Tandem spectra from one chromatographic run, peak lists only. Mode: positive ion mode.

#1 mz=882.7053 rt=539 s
882.7002 <999>
688.6686 <79>
697.5009 <71>
59.0625 <52>
697.5344 <52>
822.3973 <14>
688.5667 <12>

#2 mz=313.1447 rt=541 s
149.0236 <999>
91.0561 <542>
226.9859 <415>
205.0816 <316>
269.0324 <289>
92.0466 <85>
313.1420 <78>
105.0300 <68>
121.0305 <48>

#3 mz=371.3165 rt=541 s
195.0359 <999>
116.9685 <456>
329.0070 <285>
59.0630 <278>
310.9972 <243>
268.9473 <144>
184.8595 <118>
134.9784 <82>
129.0566 <80>
232.9924 <69>
295.0003 <58>
114.9521 <54>
308.0011 <39>
192.9001 <38>
266.9807 <37>
118.9814 <34>
111.0436 <33>
353.0472 <32>
250.9920 <27>
88.9361 <26>
182.8377 <23>
354.3758 <21>

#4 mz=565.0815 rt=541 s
371.0529 <999>
195.0359 <207>
329.0063 <134>
565.0787 <90>
310.9974 <59>
116.9678 <27>
268.9511 <21>
353.0388 <21>

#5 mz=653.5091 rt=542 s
653.5059 <999>
511.3708 <229>
568.4404 <185>
348.2979 <158>
585.4535 <86>
459.2203 <65>
243.1333 <60>
433.3694 <52>
433.3451 <41>
635.6364 <40>
567.4299 <38>
552.4497 <37>
265.1368 <26>
348.3174 <22>
426.8621 <16>
515.3930 <15>
275.2674 <13>
59.0659 <12>
313.1758 <7>

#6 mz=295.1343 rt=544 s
237.0821 <999>
195.0358 <891>
116.9684 <549>
134.9782 <68>
295.1350 <35>
152.9891 <27>

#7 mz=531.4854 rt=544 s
531.4839 <999>
237.0842 <178>
195.0344 <69>
123.1151 <60>
494.9380 <41>
337.1431 <37>
295.1339 <29>
279.0921 <17>
143.1179 <15>
471.3412 <14>
295.1427 <14>
450.9009 <14>
279.1130 <13>
59.0637 <12>
459.8969 <12>
253.0795 <10>

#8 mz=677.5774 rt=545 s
579.5276 <999>
641.6248 <901>
59.0629 <433>
659.6445 <247>
266.2784 <145>
660.5811 <114>
573.1722 <106>
239.0005 <69>
59.0801 <68>
133.0851 <51>

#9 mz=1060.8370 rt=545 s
1002.7844 <999>
1060.8365 <255>
184.0727 <36>

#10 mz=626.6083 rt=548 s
626.6078 <999>
568.3703 <149>
371.0994 <60>
591.5900 <57>
113.1382 <33>
59.0627 <24>
238.0831 <18>

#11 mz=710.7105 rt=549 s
710.7036 <999>
493.4212 <245>
507.4391 <200>
479.4055 <173>
495.4318 <147>
439.3761 <145>
467.4003 <131>
59.0637 <108>
465.4060 <97>
652.6660 <81>
453.3937 <80>
493.4489 <73>
467.4179 <71>
465.3822 <68>
411.3495 <55>
425.3737 <46>
521.4691 <41>
474.5205 <39>
451.3517 <29>
693.7209 <24>
59.0734 <23>
95.0860 <18>
521.4456 <17>
149.1344 <17>
271.2201 <15>
650.5242 <11>
495.4096 <10>
479.4309 <10>
474.4913 <10>
451.3682 <10>
83.0902 <8>

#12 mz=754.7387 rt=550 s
754.7332 <999>
59.0629 <68>
523.4734 <51>
719.6089 <43>
719.5813 <21>
577.5211 <18>
736.6867 <17>
719.6786 <17>
696.6382 <17>
695.4355 <17>
455.3627 <13>
199.1188 <11>
537.4869 <11>
696.6689 <8>
696.6904 <8>
577.5878 <8>
481.3422 <7>

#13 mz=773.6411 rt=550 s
773.6357 <999>
715.6089 <273>
756.5579 <189>
221.0856 <134>
295.1010 <132>
708.4448 <112>
691.5907 <111>
222.0874 <84>
370.1244 <75>
225.0447 <63>
207.0365 <61>
59.0624 <60>
281.0638 <59>
253.0922 <34>
756.2552 <29>
147.0639 <28>
296.1289 <27>
240.0990 <25>
370.1620 <20>
195.0328 <20>
370.1349 <10>
369.1160 <10>
369.1350 <10>
296.0949 <9>
217.0203 <8>
195.0463 <7>

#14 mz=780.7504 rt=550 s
780.7488 <999>
745.6221 <499>
727.6129 <128>
763.6212 <76>
763.6503 <73>
491.3165 <59>
493.3283 <54>
221.0512 <51>
59.0620 <50>
475.3309 <43>
521.4479 <38>
223.0448 <36>
744.6143 <36>
721.4554 <35>
715.5587 <35>
496.4672 <29>
481.2980 <29>
745.7604 <27>
733.5967 <27>
238.0445 <25>
647.5077 <25>
239.0457 <24>
507.4088 <22>
222.0482 <20>
209.0131 <19>
195.0146 <18>
763.5849 <18>
762.6570 <18>
239.0295 <17>
237.0342 <15>
509.4662 <15>
492.3344 <15>
475.3048 <14>
211.0056 <14>
474.3453 <14>
257.0599 <11>

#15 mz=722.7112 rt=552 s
722.7109 <999>
59.0630 <136>
704.6897 <86>
479.4040 <49>
705.4888 <45>
423.3453 <45>
607.5552 <40>
451.3794 <39>
646.6521 <34>
425.3584 <25>
535.4630 <19>
603.5271 <17>
686.6772 <15>
705.5765 <15>
449.3686 <14>
687.6197 <11>
491.4019 <11>
465.3930 <10>
720.1767 <10>
687.6844 <10>
521.4611 <10>
507.4393 <10>
705.6420 <10>
477.3955 <9>
267.1012 <9>
589.5062 <9>
451.3647 <9>
397.2751 <9>
577.5370 <8>
664.6425 <7>
451.2202 <7>
437.3611 <7>
505.4141 <6>
505.4509 <6>
662.3792 <6>

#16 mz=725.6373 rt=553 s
725.6345 <999>
59.0634 <344>
531.2802 <19>
665.4811 <12>
364.2693 <10>
531.4868 <9>
627.5157 <9>
195.0385 <9>
723.3009 <7>
652.6102 <7>
362.2823 <7>

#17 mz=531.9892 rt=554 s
531.9887 <999>
123.1183 <64>
495.4507 <60>
494.9355 <36>
530.2783 <13>
81.0729 <9>
124.1209 <9>
471.9352 <5>

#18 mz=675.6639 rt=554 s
640.6254 <999>
360.3515 <903>
675.6617 <224>
658.6361 <46>

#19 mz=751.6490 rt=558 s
751.6530 <999>
640.6215 <282>
59.0644 <144>
691.5268 <103>
716.5968 <82>
734.5901 <59>
734.5579 <44>
734.5347 <35>
734.6303 <35>
371.0536 <34>
610.5167 <32>
733.7335 <24>
682.6446 <23>
640.6539 <22>
557.5502 <21>
716.7277 <12>
682.6169 <11>
571.2920 <10>

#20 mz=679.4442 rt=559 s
643.6367 <999>
642.6326 <272>
644.6353 <172>
362.3578 <103>
361.3562 <97>
360.3506 <74>
363.3610 <61>
641.6331 <40>
661.6590 <20>

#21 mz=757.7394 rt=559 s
757.7401 <999>
697.5869 <428>
100.1125 <239>
337.2402 <122>
338.2458 <118>
356.2595 <70>
355.2566 <64>
696.5808 <54>
715.6032 <50>
398.2900 <49>
755.2976 <18>
634.5263 <16>
574.4936 <15>
83.0864 <15>
374.2649 <12>
195.0278 <12>

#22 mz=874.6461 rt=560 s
680.6178 <999>
874.6450 <816>
217.0178 <487>
545.5022 <31>

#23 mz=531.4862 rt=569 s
531.4894 <999>
237.0844 <138>
123.1188 <60>
195.0369 <56>
494.9448 <37>
337.1498 <36>
295.1417 <28>
295.1269 <17>
529.7917 <15>
473.3810 <9>
458.3940 <8>
143.1173 <8>
279.0913 <8>
116.9690 <7>
529.8096 <7>
59.0646 <6>
219.2182 <6>
124.1219 <5>
337.1031 <5>
296.9650 <5>

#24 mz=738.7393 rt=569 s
738.7363 <999>
467.4067 <795>
507.4384 <697>
493.4237 <676>
495.4368 <526>
521.4542 <507>
481.4216 <458>
703.5834 <401>
479.4058 <364>
721.5840 <287>
453.3896 <170>
465.3917 <152>
439.3762 <151>
623.4991 <147>
59.0622 <146>
535.4650 <145>
451.2895 <101>
285.2438 <51>
523.4662 <49>
721.4923 <43>
680.6830 <42>
179.0026 <41>
180.9990 <39>
257.2168 <37>
721.6382 <36>
433.2863 <35>
465.4158 <35>
311.2311 <33>
121.1023 <31>
196.9935 <30>
465.9057 <29>
521.4906 <27>
212.9974 <26>
271.2315 <25>
720.6056 <24>
493.8736 <24>

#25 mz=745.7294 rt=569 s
59.0633 <999>
604.5281 <488>
728.6443 <402>
630.5410 <374>
728.6691 <268>
687.4316 <261>
685.3943 <260>
685.4756 <260>
195.0502 <208>

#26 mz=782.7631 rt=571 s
782.7632 <999>
747.6172 <112>
599.5003 <111>
551.5073 <106>
227.0534 <97>
512.3631 <84>
509.4273 <77>
588.5461 <74>
59.0625 <68>
184.0740 <61>
228.0615 <59>
523.4789 <56>
259.0819 <53>
723.4969 <49>
765.6542 <49>
724.7431 <44>
495.4274 <41>
511.3617 <37>
146.9804 <34>
512.3970 <32>
780.1263 <30>
723.5329 <27>
723.4706 <23>
780.0308 <23>
537.5054 <19>
481.3117 <18>
729.5933 <17>
394.0680 <16>
195.0355 <14>
481.3752 <13>
213.0417 <13>
239.0397 <11>
298.2433 <11>
217.0192 <11>
257.0520 <10>
577.5308 <10>

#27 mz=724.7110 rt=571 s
724.7131 <999>
706.7092 <446>
688.7109 <75>
689.6478 <62>
507.4398 <38>
465.3919 <38>
664.4595 <26>
361.2756 <24>
300.2883 <23>
292.2961 <21>
453.3991 <20>
59.0663 <19>
328.3166 <18>
356.3555 <16>
325.3074 <16>
310.3126 <15>
364.2616 <14>
479.4085 <14>
493.4165 <13>
468.4600 <13>
282.2687 <12>
707.4753 <12>
451.3820 <11>
670.6757 <11>
658.6830 <11>
626.5225 <11>
346.3258 <11>
341.3007 <11>
318.3137 <10>
530.5350 <10>
264.2740 <9>
467.4113 <9>
437.3675 <9>
425.3819 <9>

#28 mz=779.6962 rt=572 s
744.6268 <999>
762.6372 <288>
474.3312 <113>
59.0628 <109>
492.3413 <93>
473.3300 <90>
221.0503 <74>
237.0462 <62>
761.6611 <57>
491.3405 <54>
732.5872 <53>
222.0495 <52>
726.6022 <52>
238.0438 <49>
492.3615 <45>
490.3254 <43>
209.0112 <40>
479.2995 <37>
489.3279 <33>
193.0155 <28>
508.3361 <28>
253.0364 <26>
254.0437 <25>
239.0597 <25>
532.9966 <23>
240.0577 <21>

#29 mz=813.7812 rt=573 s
197.0813 <999>
796.6314 <942>
198.0845 <232>
778.6210 <135>
813.7775 <111>
237.1117 <81>
149.1323 <63>
263.1271 <52>
714.5527 <51>
764.6066 <49>
163.1482 <47>
135.1168 <43>
177.1638 <41>
600.5566 <41>
203.1802 <38>
646.4914 <36>
121.1009 <36>
251.1280 <36>
231.1012 <34>
189.1635 <33>
123.1174 <33>
181.0863 <32>
604.4427 <30>
109.1021 <30>
217.1953 <29>
536.3804 <29>
219.1014 <28>
175.1484 <28>
161.1325 <28>
95.0865 <28>
191.1800 <26>
672.5075 <25>
510.3650 <24>
81.0711 <24>
238.1152 <24>
578.4311 <24>

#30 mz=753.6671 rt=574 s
753.6700 <999>
59.0649 <152>
522.4556 <111>
493.4242 <81>
744.9514 <66>
468.4034 <39>
361.2657 <35>
508.4436 <14>

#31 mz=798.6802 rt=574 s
781.6510 <999>
227.0541 <734>
511.3639 <679>
259.0827 <298>
155.0691 <87>
749.6358 <86>
198.0834 <86>
213.0397 <74>
197.0812 <62>
497.3371 <51>
780.6301 <38>
497.3602 <36>
217.0217 <36>
781.7070 <34>
411.0499 <30>
747.4882 <30>
605.0757 <20>

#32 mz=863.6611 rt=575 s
863.6592 <999>
69.0468 <116>
781.6208 <62>
846.7198 <19>
781.6415 <19>
217.0276 <18>
591.5176 <13>
531.4894 <12>
803.4621 <11>
195.0424 <6>
207.9946 <6>

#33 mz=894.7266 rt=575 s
894.7360 <999>
829.6676 <79>
100.1148 <58>
877.7208 <51>
625.5243 <36>
700.6689 <35>
859.7125 <33>
577.3667 <32>
859.6841 <29>
602.5198 <24>
836.6128 <21>
700.5083 <19>
341.0999 <19>
834.4363 <17>
877.7585 <15>
595.3993 <14>
549.4846 <14>
847.6503 <13>
846.6439 <13>
847.6702 <12>
749.6215 <12>
594.3968 <11>
576.3874 <11>
575.5068 <11>
508.4086 <10>
491.3823 <10>
477.3895 <10>
59.0630 <8>
700.6390 <8>
859.7332 <7>
578.5325 <7>
829.6936 <7>
735.6461 <7>
467.3739 <5>

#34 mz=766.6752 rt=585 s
766.6843 <999>
507.4389 <240>
495.4382 <221>
521.4560 <174>
535.4667 <166>
509.4499 <98>
467.4086 <83>
523.4730 <76>
493.4207 <63>
651.5237 <60>
706.2316 <39>
625.5150 <36>
481.4309 <35>
549.4841 <32>
749.6678 <24>
581.5529 <22>
59.0648 <21>
707.4997 <20>
479.4163 <19>
285.2443 <16>
509.4785 <16>
749.6273 <15>
299.2480 <13>
764.1935 <12>
237.2174 <10>
651.5588 <8>
184.0718 <8>
549.5064 <7>
749.5133 <6>

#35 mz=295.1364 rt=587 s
237.0835 <999>
195.0358 <981>
116.9682 <542>
134.9780 <71>
295.1354 <28>

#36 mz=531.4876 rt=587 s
531.4881 <999>
494.9419 <56>
237.0807 <52>
123.1176 <38>
195.0339 <32>
471.1953 <20>
529.7795 <12>
81.0722 <7>
295.1334 <6>
57.0736 <5>

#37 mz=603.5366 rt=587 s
603.5306 <999>
217.1126 <37>
135.1204 <29>
409.1495 <26>
357.1445 <24>
83.0903 <17>
409.2594 <13>
123.1145 <7>

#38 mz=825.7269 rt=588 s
825.7261 <999>
813.8054 <100>
743.6674 <60>
813.7810 <50>
765.5470 <49>
59.0634 <44>
551.5109 <41>
631.5473 <33>
546.0277 <31>
543.4946 <31>
195.0314 <25>
217.0170 <13>
631.6041 <11>
580.5409 <11>
59.0756 <7>

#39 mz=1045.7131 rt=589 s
1045.7272 <999>
985.5969 <208>
851.8167 <183>
546.0134 <71>
698.4948 <67>
698.5209 <67>
699.5227 <67>
985.3966 <64>
1028.7595 <49>
903.5430 <46>
985.4852 <32>
985.5472 <32>
950.6082 <31>
879.7080 <15>
851.7662 <15>
851.7930 <15>
217.0180 <7>

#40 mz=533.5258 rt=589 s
533.5225 <999>
515.1833 <430>
339.1751 <348>
195.0367 <298>
339.1517 <179>
195.0458 <159>
516.3569 <147>
475.2766 <141>
59.0614 <127>
97.1005 <115>
515.2623 <110>
123.1207 <108>
277.2260 <108>
217.0237 <96>
195.0258 <75>
516.3344 <74>
473.0854 <71>
209.1893 <70>
143.0126 <58>
237.0915 <50>
237.2219 <50>
516.4130 <37>
390.9726 <32>

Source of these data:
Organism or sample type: Mus musculus
Sample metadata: material: Retina; genotype: db/db diabetic; health: diabetic; method: positive ion mode
Study: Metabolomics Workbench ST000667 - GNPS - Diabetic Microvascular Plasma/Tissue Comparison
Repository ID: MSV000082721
